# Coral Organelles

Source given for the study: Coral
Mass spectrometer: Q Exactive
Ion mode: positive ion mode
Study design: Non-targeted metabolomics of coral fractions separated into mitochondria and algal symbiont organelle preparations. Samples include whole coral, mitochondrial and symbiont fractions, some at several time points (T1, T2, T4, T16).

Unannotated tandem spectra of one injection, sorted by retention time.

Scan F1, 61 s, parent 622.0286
622.029[100%] 540.005[17%] 477.988[7%] 558.016[5%] 393.969[4%]
475.992[4%] 455.986[3%] 415.971[2%] 413.974[2%] 331.954[2%]
541.008[2%] 351.959[2%] 289.943[1%] 457.983[1%] 478.986[1%]
291.938[1%] 329.958[1%] 290.926[1%] 125.992[1%] 353.953[1%]
349.961[1%] 395.967[1%] 309.948[1%] 373.966[1%] 559.020[1%]
311.949[1%] 287.948[1%] 333.947[1%] 411.983[1%] 352.942[1%]
391.978[1%]

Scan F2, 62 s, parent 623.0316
540.005[100%] 623.032[92%] 477.988[41%] 558.016[37%] 475.992[23%]
455.987[22%] 393.971[19%] 413.977[17%] 415.973[16%] 541.006[11%]
331.953[11%] 351.959[8%] 457.983[6%] 289.941[6%] 329.958[6%]
478.991[5%] 353.954[5%] 291.935[5%] 287.946[5%] 290.924[5%]
395.964[5%] 373.962[4%] 333.949[4%] 391.974[4%] 559.021[4%]
349.961[4%] 269.937[4%] 274.930[4%] 311.946[4%]

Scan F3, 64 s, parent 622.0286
622.029[100%] 540.006[16%] 477.988[6%] 558.017[6%] 393.969[4%]
475.993[4%] 455.986[3%] 413.977[2%] 415.971[2%] 541.010[2%]
331.952[2%] 351.959[2%] 289.941[1%] 457.983[1%] 329.958[1%]
353.952[1%] 478.987[1%] 395.969[1%] 391.973[1%] 269.936[1%]
290.926[1%] 373.962[1%] 559.018[1%] 291.937[1%] 125.991[1%]
287.948[1%] 333.951[1%] 274.931[1%]

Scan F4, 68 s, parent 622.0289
622.029[100%] 540.006[16%] 477.988[6%] 558.016[5%] 475.993[4%]
393.970[4%] 455.987[3%] 413.976[2%] 331.953[2%] 541.008[2%]
415.972[2%] 351.959[2%] 289.942[1%] 457.984[1%] 287.947[1%]
478.988[1%] 269.936[1%] 290.928[1%] 373.962[1%] 329.956[1%]
353.957[1%] 125.991[1%] 291.936[1%] 333.949[1%] 309.952[1%]
349.965[1%] 391.974[1%] 395.963[1%] 311.947[1%] 204.972[1%]
559.014[1%]

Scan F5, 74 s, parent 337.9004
293.893[100%] 291.895[44%] 212.977[26%] 262.870[22%] 280.858[17%]
264.868[15%] 214.975[12%] 322.871[10%] 171.952[10%] 278.873[9%]
120.082[9%] 293.855[8%] 302.867[8%] 304.870[7%] 241.957[7%]
149.024[6%] 189.092[6%] 226.118[6%] 273.112[6%] 177.051[5%]
176.111[5%] 145.083[5%] 321.937[5%] 274.867[5%] 294.905[5%]
188.105[5%] 254.089[4%] 259.069[4%] 184.117[4%] 327.219[4%]
283.178[4%] 291.849[4%] 191.082[4%] 213.123[4%] 211.160[4%]
133.047[4%]

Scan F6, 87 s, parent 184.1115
105.071[100%] 103.055[22%] 105.050[12%] 113.964[10%] 184.111[8%]
102.950[6%] 104.958[6%] 120.081[5%] 177.054[5%] 155.118[5%]
149.022[5%] 120.960[5%] 156.086[5%] 160.907[5%] 118.951[4%]
133.959[4%] 164.102[4%]

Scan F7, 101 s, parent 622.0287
622.028[100%] 540.006[16%] 477.988[6%] 558.016[5%] 393.969[3%]
475.992[3%] 455.987[3%] 413.976[2%] 415.972[2%] 541.009[2%]
331.953[2%] 351.957[1%] 289.941[1%] 457.985[1%] 329.956[1%]
478.990[1%] 291.938[1%] 125.991[1%] 269.934[1%] 395.966[1%]
373.964[1%] 353.954[1%] 290.928[1%] 333.948[1%] 248.979[1%]
352.944[1%] 309.949[1%]

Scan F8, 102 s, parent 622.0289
622.029[100%] 540.006[16%] 477.988[7%] 558.016[6%] 475.993[4%]
393.969[4%] 455.986[4%] 413.976[3%] 415.972[2%] 331.952[2%]
541.008[2%] 289.944[1%] 351.958[1%] 457.983[1%] 353.953[1%]
395.966[1%] 269.936[1%] 291.938[1%] 559.020[1%] 352.944[1%]
287.945[1%] 373.961[1%] 333.951[1%] 478.989[1%] 290.927[1%]
329.959[1%] 125.992[1%] 245.937[1%] 204.974[1%] 311.944[1%]
411.980[1%] 391.975[1%] 349.961[1%] 414.968[1%]

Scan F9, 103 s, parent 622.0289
622.029[100%] 540.006[15%] 477.988[7%] 558.015[5%] 393.969[4%]
475.993[3%] 455.986[3%] 413.976[3%] 415.972[2%] 331.954[2%]
541.009[2%] 351.958[1%] 289.942[1%] 457.982[1%] 353.955[1%]
290.926[1%] 478.987[1%] 291.938[1%] 373.961[1%] 125.992[1%]
333.948[1%] 287.947[1%] 329.956[1%] 269.935[1%] 395.966[1%]
204.973[1%] 411.983[1%] 267.941[1%] 311.947[1%]

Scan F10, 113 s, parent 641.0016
602.024[100%] 641.000[13%] 603.026[10%] 637.986[9%] 562.012[9%]
444.330[8%] 604.026[8%] 315.122[7%] 244.100[6%] 144.087[6%]
621.959[6%] 334.954[6%] 304.047[6%] 539.992[6%] 433.065[6%]
518.005[6%] 601.935[6%] 466.120[5%] 158.060[5%] 214.102[5%]
225.084[5%] 563.956[5%] 226.077[5%]

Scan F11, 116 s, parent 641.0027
602.024[100%] 603.027[25%] 582.016[12%] 455.984[9%] 284.138[9%]
203.098[8%] 371.967[8%] 296.128[7%] 251.098[7%] 292.100[7%]
562.005[7%] 300.979[7%] 286.984[7%] 577.837[7%] 641.003[7%]
351.355[6%] 622.017[6%] 216.136[6%] 352.019[6%] 559.122[6%]
457.014[6%] 308.071[6%] 604.134[5%] 481.117[5%] 637.972[5%]
601.926[5%] 299.137[5%] 521.995[5%] 539.991[5%]

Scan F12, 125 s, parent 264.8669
264.867[100%] 262.868[39%] 120.082[30%] 205.143[15%] 253.166[13%]
184.940[10%] 211.087[9%] 129.098[8%] 110.072[8%] 155.960[8%]
207.055[8%] 208.110[8%] 148.058[8%] 173.131[7%] 215.136[7%]
170.950[7%] 170.062[7%] 183.113[7%] 197.131[7%] 200.107[7%]
112.097[7%] 128.045[7%] 162.060[6%] 116.069[6%] 197.089[6%]
246.069[6%] 263.215[6%] 243.059[6%] 137.057[6%] 157.064[6%]
206.864[6%] 221.883[6%] 201.136[6%] 242.083[6%] 126.061[5%]
130.044[5%]

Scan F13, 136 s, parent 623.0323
623.031[100%] 540.006[96%] 477.989[36%] 558.016[32%] 475.993[23%]
393.970[23%] 455.987[19%] 415.971[14%] 413.977[13%] 541.007[13%]
331.953[12%] 351.958[9%] 289.941[6%] 457.980[6%] 287.946[6%]
353.955[5%] 373.962[4%] 395.965[4%] 478.986[4%] 333.945[4%]
329.956[4%] 269.935[4%] 290.926[4%]

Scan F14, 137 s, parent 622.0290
622.029[100%] 540.006[16%] 477.990[6%] 558.016[5%] 393.969[4%]
475.993[4%] 455.986[3%] 413.975[3%] 415.971[3%] 331.953[2%]
541.006[2%] 289.943[1%] 351.958[1%] 457.981[1%] 287.947[1%]
333.950[1%] 559.017[1%] 290.926[1%] 478.984[1%] 353.952[1%]
329.956[1%] 291.940[1%] 269.936[1%] 395.967[1%] 416.960[1%]
311.945[1%] 125.992[1%] 245.935[1%]

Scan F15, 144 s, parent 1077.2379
456.211[100%] 315.132[48%] 411.190[29%] 457.214[22%] 316.137[12%]
428.214[9%] 412.195[8%] 439.186[7%] 458.215[4%]

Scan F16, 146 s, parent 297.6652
267.108[100%] 221.102[84%] 249.097[58%] 110.072[50%] 263.112[40%]
166.058[29%] 176.081[20%] 169.133[20%] 239.113[17%] 132.101[17%]
250.081[16%] 204.077[14%] 156.078[12%] 268.112[12%] 194.092[10%]
222.100[10%] 235.119[8%] 288.179[7%] 129.101[7%] 283.113[6%]
264.116[6%] 254.156[5%] 213.984[5%] 116.074[4%] 120.056[4%]
220.074[4%] 231.086[4%] 284.111[4%] 169.057[4%] 175.117[4%]
251.106[4%] 156.101[4%] 251.147[4%] 171.115[4%] 201.116[4%]
233.098[3%]

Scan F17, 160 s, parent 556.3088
230.113[100%] 214.117[35%] 231.112[21%] 213.089[18%] 215.139[15%]
129.101[15%] 136.076[14%] 215.119[12%] 201.126[12%] 197.126[11%]
120.079[10%] 173.129[10%] 120.066[10%] 235.109[8%] 244.127[8%]
169.132[8%] 258.103[8%] 226.123[7%] 213.121[7%] 171.112[7%]
228.135[7%] 157.131[6%] 147.079[6%] 287.123[6%] 285.153[6%]
282.181[6%] 343.179[6%] 244.172[6%] 343.202[6%] 171.152[6%]
243.125[6%] 181.134[6%] 332.145[6%] 152.036[6%] 173.095[6%]
208.104[6%]

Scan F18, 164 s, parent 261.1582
160.075[100%] 202.086[26%] 170.059[11%] 143.072[10%] 144.043[9%]
161.078[7%] 145.049[7%] 130.066[5%] 117.056[4%] 120.078[3%]

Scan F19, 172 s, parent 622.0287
622.029[100%] 540.006[16%] 477.989[6%] 558.015[5%] 475.992[4%]
393.969[4%] 455.987[3%] 415.972[3%] 413.976[2%] 541.010[2%]
331.952[2%] 351.960[1%] 289.943[1%] 333.947[1%] 353.956[1%]
478.985[1%] 457.982[1%] 373.960[1%] 269.935[1%] 287.947[1%]
371.969[1%] 395.965[1%] 290.927[1%] 559.017[1%] 291.940[1%]
309.948[1%] 329.956[1%] 274.932[1%] 248.980[1%]

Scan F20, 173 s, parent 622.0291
622.029[100%] 540.006[16%] 477.988[6%] 558.015[5%] 475.992[4%]
393.970[4%] 455.987[3%] 413.976[2%] 415.972[2%] 331.953[2%]
541.009[2%] 289.942[1%] 351.959[1%] 457.982[1%] 353.955[1%]
291.936[1%] 329.958[1%] 395.967[1%] 373.961[1%] 478.991[1%]
559.021[1%] 125.992[1%] 269.935[1%] 309.949[1%] 311.944[1%]
287.945[1%] 204.974[1%] 290.928[1%] 333.946[1%] 416.957[1%]
411.978[1%] 391.974[1%] 352.941[1%]

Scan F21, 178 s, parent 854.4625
325.186[100%] 440.248[99%] 230.113[40%] 415.220[35%] 211.146[32%]
739.397[32%] 854.461[31%] 326.182[30%] 441.254[30%] 183.151[28%]
215.138[28%] 302.133[21%] 396.227[20%] 344.183[20%] 511.283[17%]
512.271[17%] 416.216[16%] 197.130[16%] 484.280[14%] 212.106[14%]
740.398[13%] 187.145[13%] 694.393[11%] 195.078[11%] 494.257[10%]
297.191[10%] 201.088[10%] 625.355[9%] 837.447[9%] 343.190[9%]
722.372[9%] 513.276[8%] 327.174[8%] 438.266[8%] 423.219[8%]
607.354[8%]

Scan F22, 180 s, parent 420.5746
253.166[100%] 110.073[80%] 173.128[70%] 116.072[51%] 270.192[43%]
120.080[40%] 132.100[31%] 143.117[29%] 157.040[29%] 136.074[29%]
185.103[29%] 197.127[26%] 341.265[24%] 201.124[22%] 267.101[22%]
235.115[19%] 171.150[18%] 195.147[18%] 221.098[18%] 264.870[18%]
166.061[17%] 129.105[17%] 412.305[16%] 219.135[16%] 127.085[16%]
195.116[16%] 199.101[15%] 157.074[15%] 378.140[15%] 386.241[15%]
128.042[14%] 187.143[14%] 249.098[14%] 369.270[13%] 213.085[13%]
368.283[13%]

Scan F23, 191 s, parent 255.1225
240.099[100%] 255.123[63%] 171.091[21%] 241.101[20%] 156.068[17%]
157.074[6%] 130.065[6%] 144.078[5%] 198.098[4%] 154.065[3%]
239.087[3%] 155.057[3%]

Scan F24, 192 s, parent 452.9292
173.038[100%] 157.042[71%] 128.040[47%] 171.059[42%] 264.869[30%]
452.928[21%] 174.038[15%] 266.867[13%] 262.868[13%] 420.909[11%]
120.079[11%] 127.032[9%] 422.895[8%] 195.151[7%] 188.063[7%]
110.072[7%] 175.036[6%] 129.104[6%] 450.930[6%] 235.105[6%]
143.122[5%] 181.134[5%] 418.911[5%] 203.143[5%] 201.125[5%]
139.035[5%] 129.042[5%] 159.094[4%] 156.079[4%] 187.143[4%]
328.171[4%] 130.048[4%] 183.109[4%] 199.180[4%] 189.070[4%]
158.047[4%]

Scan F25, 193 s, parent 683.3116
173.091[100%] 336.129[57%] 633.278[55%] 235.121[54%] 167.082[40%]
490.217[38%] 195.076[33%] 244.125[32%] 249.093[28%] 431.187[24%]
561.246[22%] 634.281[22%] 328.186[21%] 622.034[21%] 385.186[21%]
185.071[19%] 360.159[19%] 229.118[17%] 217.134[17%] 245.114[15%]
491.216[15%] 257.107[15%] 306.145[14%] 199.179[12%] 120.080[12%]
337.118[12%] 393.155[12%] 256.111[11%] 197.130[11%] 221.102[11%]
185.166[11%] 464.222[11%] 253.115[10%] 449.199[10%] 681.326[10%]
110.070[10%]

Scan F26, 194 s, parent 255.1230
240.099[100%] 255.122[47%] 171.091[22%] 156.069[22%] 241.102[14%]
130.065[8%] 138.054[8%] 157.073[7%] 144.082[4%] 154.064[4%]
199.084[4%] 155.061[4%] 198.099[4%]

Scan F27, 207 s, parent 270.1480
126.102[100%] 143.130[31%] 254.114[21%] 105.071[17%] 134.098[17%]
127.104[11%] 105.058[10%] 169.073[7%] 146.952[6%] 210.182[6%]
150.999[6%] 225.848[5%] 117.071[5%] 151.108[5%] 130.068[5%]
270.147[5%] 185.049[5%] 205.082[5%] 120.045[5%] 144.134[5%]
251.839[4%] 265.872[4%] 180.088[4%] 233.083[4%] 109.066[4%]
173.988[4%] 214.154[4%] 255.135[4%] 124.066[4%] 128.034[4%]
113.072[4%] 188.067[4%] 208.992[4%] 170.045[4%] 191.025[4%]
155.039[4%]

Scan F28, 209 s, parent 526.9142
120.080[100%] 110.073[70%] 185.070[18%] 269.127[17%] 157.075[17%]
270.130[16%] 199.180[14%] 159.090[14%] 121.084[13%] 143.119[13%]
129.100[10%] 167.084[10%] 195.147[10%] 325.119[9%] 111.076[9%]
229.153[9%] 198.131[9%] 326.162[9%] 174.088[8%] 249.117[8%]
215.043[8%] 201.118[8%] 225.067[8%] 300.196[7%] 183.030[7%]
130.068[7%] 195.087[7%] 299.149[7%] 183.147[7%] 225.098[7%]
409.165[7%] 155.064[7%] 148.060[6%] 136.074[6%] 187.140[6%]
234.122[6%]

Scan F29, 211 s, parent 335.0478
128.081[100%] 207.974[34%] 254.117[16%] 209.970[11%] 335.043[8%]
129.083[7%] 126.061[5%] 255.119[5%] 149.026[4%] 131.089[4%]
163.088[3%] 260.104[3%] 177.105[3%]

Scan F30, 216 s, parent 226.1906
226.191[100%] 166.158[26%] 210.219[15%] 167.148[9%] 182.095[8%]
220.066[8%] 154.988[8%] 118.067[8%] 181.125[7%] 209.089[7%]
200.894[6%] 154.160[6%] 207.107[6%] 131.956[5%] 223.978[5%]
151.029[5%] 208.187[5%] 209.173[5%] 162.066[5%] 178.113[5%]

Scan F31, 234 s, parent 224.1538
180.099[100%] 132.077[79%] 162.089[48%] 134.091[41%] 107.085[40%]
224.157[33%] 118.062[33%] 106.073[32%] 206.109[32%] 130.067[25%]
135.043[23%] 187.090[23%] 147.106[22%] 157.103[22%] 200.144[22%]
132.034[22%] 137.034[22%] 146.086[22%] 211.117[22%] 216.167[22%]
161.009[21%] 205.019[21%] 163.113[20%] 178.118[20%] 202.167[20%]
135.099[19%] 184.103[19%] 220.133[19%]

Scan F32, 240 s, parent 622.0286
622.029[100%] 540.006[16%] 477.990[6%] 558.017[5%] 393.971[4%]
475.995[4%] 455.988[3%] 413.979[2%] 415.972[2%] 541.009[2%]
351.960[1%] 331.953[1%] 289.944[1%] 457.984[1%] 291.938[1%]
287.949[1%] 353.954[1%] 478.988[1%] 373.965[1%] 395.966[1%]
290.929[1%] 269.937[1%] 333.950[1%] 371.969[1%] 329.957[1%]
559.023[1%] 494.003[1%] 309.953[1%]

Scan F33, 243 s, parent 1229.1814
1229.167[100%] 1224.814[14%] 1202.808[12%] 1224.311[11%] 1224.615[10%]
1227.278[10%] 1211.689[9%] 1176.166[9%] 1103.088[8%] 1224.892[8%]
384.184[8%] 1223.992[8%] 1019.939[8%] 247.086[7%] 1224.530[7%]
1144.352[7%] 116.071[7%] 931.177[7%] 1214.891[7%] 961.628[7%]
1225.268[7%] 617.193[7%] 1104.663[7%] 145.049[7%] 1225.160[7%]
822.553[6%] 1011.772[6%] 1225.831[6%] 1026.385[6%] 1192.107[6%]
1211.826[6%]

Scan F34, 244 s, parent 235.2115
95.086[100%] 100.077[23%] 235.209[16%] 135.118[10%] 157.100[9%]
171.117[9%] 174.139[8%] 96.085[8%] 201.161[8%] 144.087[8%]
159.115[8%] 147.119[7%] 123.114[7%] 199.147[7%] 145.102[6%]
232.172[6%]

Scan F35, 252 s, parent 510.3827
510.383[100%] 230.190[49%] 281.198[18%] 231.193[6%] 282.204[4%]
283.212[3%] 295.219[2%]

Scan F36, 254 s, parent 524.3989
524.398[100%] 230.189[37%] 522.381[11%] 295.214[10%] 231.192[7%]
335.246[3%] 244.204[2%] 296.216[2%] 293.198[2%] 281.202[1%]

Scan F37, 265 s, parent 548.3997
548.396[100%] 268.205[38%] 281.200[16%] 230.188[14%] 269.208[5%]
319.214[4%] 231.192[3%] 132.080[2%] 320.227[2%] 107.081[2%]
276.067[2%] 146.096[2%] 487.256[1%] 429.321[1%] 268.160[1%]
275.106[1%] 144.080[1%] 134.096[1%] 131.083[1%]

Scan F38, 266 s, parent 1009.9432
1009.950[100%] 1005.204[24%] 120.074[13%] 1005.964[10%] 957.147[10%]
183.144[9%] 1004.955[9%] 308.195[9%] 998.933[8%] 1006.199[8%]
1005.426[7%] 997.942[7%] 977.426[7%] 994.723[7%] 952.671[7%]
1006.992[7%] 952.921[6%] 1003.970[6%] 975.162[6%] 1002.672[6%]
945.661[6%] 998.013[6%] 126.053[6%] 922.882[6%] 358.164[5%]
1003.243[5%]

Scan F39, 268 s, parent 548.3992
548.398[100%] 268.205[29%] 230.190[16%] 281.200[9%] 269.208[7%]
319.215[5%] 231.193[3%] 132.083[2%] 282.205[2%] 170.095[2%]
134.095[2%] 320.220[1%] 232.205[1%] 118.068[1%] 107.072[1%]
160.111[1%] 149.133[1%] 199.078[1%]

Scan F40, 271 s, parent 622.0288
622.029[100%] 540.005[14%] 477.988[6%] 558.017[4%] 393.970[3%]
455.985[3%] 475.992[3%] 415.969[2%] 541.008[2%] 331.953[2%]
413.978[2%] 351.960[1%] 289.944[1%] 457.986[1%] 329.957[1%]
247.932[1%] 373.963[1%] 478.987[1%] 353.954[1%] 395.968[1%]
287.946[1%] 311.948[1%] 269.935[1%]
